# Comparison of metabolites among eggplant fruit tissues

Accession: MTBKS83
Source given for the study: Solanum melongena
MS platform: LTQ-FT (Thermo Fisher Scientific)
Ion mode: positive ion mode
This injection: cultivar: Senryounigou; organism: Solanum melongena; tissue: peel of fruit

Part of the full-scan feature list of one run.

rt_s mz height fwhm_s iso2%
3058 1133.650 9.0e2 23 -
3058 778.562 7.8e2 57 -
3058 551.340 5.8e2 17 -
3061 810.330 6.4e2 26 -
3061 1118.601 5.4e2 17 -
3064 810.875 8.2e2 190 -
3064 704.521 5.6e2 23 -
3067 707.398 7.2e2 51 -
3070 236.184 2.9e3 19 -
3070 1123.589 2.2e3 30 -
3070 810.394 8.1e2 26 -
3072 1132.832 1.7e3 93 -
3072 700.536 1.5e3 36 -
3072 382.029 1.1e3 64 -
3072 1119.654 9.7e2 24 -
3072 1118.551 6.8e2 59 -
3075 709.481 3.6e3 170 -
3075 727.510 2.6e3 19 -
3075 1140.744 2.2e3 50 -
3075 1118.774 2.1e3 76 -
3075 1125.711 1.7e3 62 -
3075 1119.817 1.7e3 30 -
3075 1133.708 1.6e3 30 -
3075 810.440 1.2e3 107 -
3075 304.634 1.2e3 79 -
3075 378.050 1.2e3 27 -
3075 308.001 1.1e3 55 -
3075 609.229 1.1e3 27 -
3075 810.459 1.1e3 45 -
3075 380.016 9.8e2 27 -
3075 1140.786 9.7e2 33 -
3075 561.834 8.6e2 25 -
3075 188.018 7.9e2 47 -
3075 235.188 7.3e2 23 -
3078 1123.735 3.5e3 24 32
3078 1103.711 2.9e3 22 -
3078 822.537 2.4e3 33 -
3078 1101.749 2.1e3 251 59
3078 1124.599 1.8e3 50 -
3078 778.582 1.3e3 27 -
3078 1102.582 1.1e3 84 -
3078 607.265 1.1e3 27 -
3078 380.027 9.8e2 115 -
3078 778.455 8.4e2 62 -
3078 189.015 8.4e2 39 -
3078 728.545 8.3e2 21 -
3078 1123.474 7.0e2 118 -
3078 1134.631 6.1e2 21 -
3080 702.507 3.9e3 27 -
3080 716.523 3.7e3 16 -
3080 376.029 3.3e3 156 102
3080 756.555 2.2e3 21 -
3080 1124.513 2.1e3 27 -
3080 740.522 2.0e3 16 -
3080 376.048 2.0e3 21 -
3080 1101.612 1.6e3 19 -
3080 609.266 1.6e3 30 -
3080 380.023 1.4e3 59 -
3080 754.539 1.3e3 16 -
3080 1101.826 1.1e3 33 -
3080 1118.857 9.9e2 87 -
3080 569.818 9.9e2 50 -
3080 378.006 8.3e2 21 -
3083 1139.741 3.9e3 33 -
3083 726.508 3.3e3 30 -
3083 1103.705 2.9e3 104 -
3083 794.578 2.9e3 36 -
3083 376.044 2.5e3 56 -
3083 378.016 2.5e3 56 -
3083 376.019 2.1e3 19 -
3083 376.032 2.0e3 84 -
3083 723.497 1.7e3 102 -
3083 1494.481 1.5e3 50 -
3083 738.508 1.4e3 27 -
3083 1118.651 1.2e3 139 -
3083 778.500 1.1e3 36 -
3083 562.322 1.1e3 30 -
3083 1081.612 1.0e3 53 -
3083 304.641 1.0e3 81 -
3083 1121.731 9.5e2 150 -
3083 378.011 9.5e2 38 -
3083 1139.484 9.3e2 56 -
3083 1126.714 8.9e2 36 -
3083 379.046 8.6e2 24 -
3083 569.834 8.0e2 55 -
3083 741.506 7.2e2 16 -
3086 569.806 1.4e3 21 -
3086 1101.535 1.2e3 185 -
3086 1118.628 1.1e3 93 -
3086 1139.783 1.1e3 47 -
3086 1132.567 8.3e2 39 -
3086 559.353 7.7e2 182 -
3086 1121.640 7.1e2 59 -
3086 709.499 5.4e2 11 -
3088 188.017 9.8e2 113 -
3088 376.053 8.5e2 56 -
3094 1141.618 1.3e3 41 -
3097 378.040 2.6e3 48 -
3097 378.045 1.3e3 44 -
3099 777.551 1.3e3 40 -
3099 1125.559 7.7e2 20 -
3099 810.461 7.4e2 48 -
3099 1118.552 7.4e2 14 -
3105 541.281 1.5e3 20 -
3105 559.343 6.3e2 34 -
3108 1118.776 2.4e3 31 -
3108 615.498 2.3e3 40 -
3108 1104.708 1.2e3 86 -
3108 117.590 6.0e2 54 -
3111 811.919 8.7e2 60 -
3114 956.632 1.6e3 31 -
3114 1123.778 1.6e3 40 -
3114 599.409 1.6e3 28 -
3114 379.045 9.2e2 46 -
3117 729.527 8.8e2 26 -
3117 741.522 6.8e2 23 -
3117 707.433 6.5e2 69 -
3119 540.612 2.4e3 76 -
3119 551.352 1.4e3 48 -
3119 716.568 1.3e3 43 -
3119 1102.622 1.2e3 90 -
3119 1101.607 1.1e3 118 -
3119 188.017 6.5e2 163 -
3122 740.536 4.1e2 26 -
3125 1147.759 7.0e2 34 -
3128 1123.595 1.7e3 37 -
3128 717.571 8.7e2 28 -
3128 810.395 6.8e2 51 -
3131 559.353 7.7e2 95 -
3131 188.018 5.4e2 40 -
3134 1494.491 9.9e2 26 -
3134 717.526 8.1e2 17 -
3134 1118.554 7.0e2 55 -
3134 235.189 4.4e2 95 -
3139 1120.756 1.1e3 23 -
3139 810.329 8.9e2 32 -
3139 1118.599 8.7e2 66 -
3139 1125.780 8.7e2 63 -
3139 379.031 5.7e2 60 -
3139 1118.892 5.5e2 46 -
3142 1082.616 8.0e2 98 -
3142 1102.830 7.4e2 43 -
3142 811.396 4.5e2 14 -
3145 235.187 5.9e2 49 -
3145 1140.483 5.2e2 49 -
3145 1140.529 5.1e2 26 -
3148 583.415 1.3e3 23 -
3148 378.006 5.8e2 29 -
3148 376.059 3.6e2 20 -
3151 725.495 8.4e2 32 -
3151 1119.632 7.7e2 92 -
3151 559.344 5.1e2 52 -
3151 1132.793 4.8e2 29 -
3151 810.961 4.5e2 35 -
3154 1124.593 1.5e3 171 -
3154 1081.613 1.3e3 140 -
3154 1119.859 5.0e2 20 -
3157 1083.689 1.1e3 34 -
3157 391.273 4.4e2 32 -
3159 380.025 6.1e2 114 -
3159 607.264 5.2e2 29 -
3162 619.531 9.1e2 31 -
3162 570.827 8.5e2 14 -
3165 376.019 1.5e3 37 -
3165 960.662 1.3e3 46 -
3165 379.031 6.0e2 23 -
3171 1118.628 9.0e2 81 -
3171 380.015 3.5e2 29 -
3174 309.998 8.7e2 43 -
3174 1119.652 8.4e2 83 -
3174 1141.492 3.7e2 14 -
3177 1123.622 1.9e3 17 -
3177 570.325 8.1e2 35 -
3177 1102.628 7.3e2 38 -
3177 741.527 7.1e2 58 -
3177 117.589 6.8e2 112 -
3177 609.243 6.7e2 70 -
3180 377.044 9.3e2 20 -
3180 810.394 5.2e2 26 -
3182 561.841 6.2e2 35 -
3185 1121.640 9.8e2 120 -
3185 376.058 5.3e2 12 -
3185 376.011 3.9e2 34 -
3188 1125.588 6.4e2 69 -
3188 1123.289 5.7e2 29 -
3188 376.053 4.7e2 75 -
3191 376.019 1.3e3 44 90
3191 1132.708 1.0e3 52 -
3191 1124.480 5.8e2 43 -
3191 1123.897 5.7e2 49 -
3191 1133.664 5.4e2 41 -
3194 1125.516 8.4e2 47 -
3194 378.050 5.0e2 29 -
3197 822.536 1.6e3 18 -
3197 699.597 6.0e2 32 -
3197 1124.439 5.4e2 52 -
3197 377.036 3.5e2 18 -
3200 1124.558 1.9e3 177 -
3200 1124.764 1.6e3 69 -
3203 1123.323 5.8e2 35 -
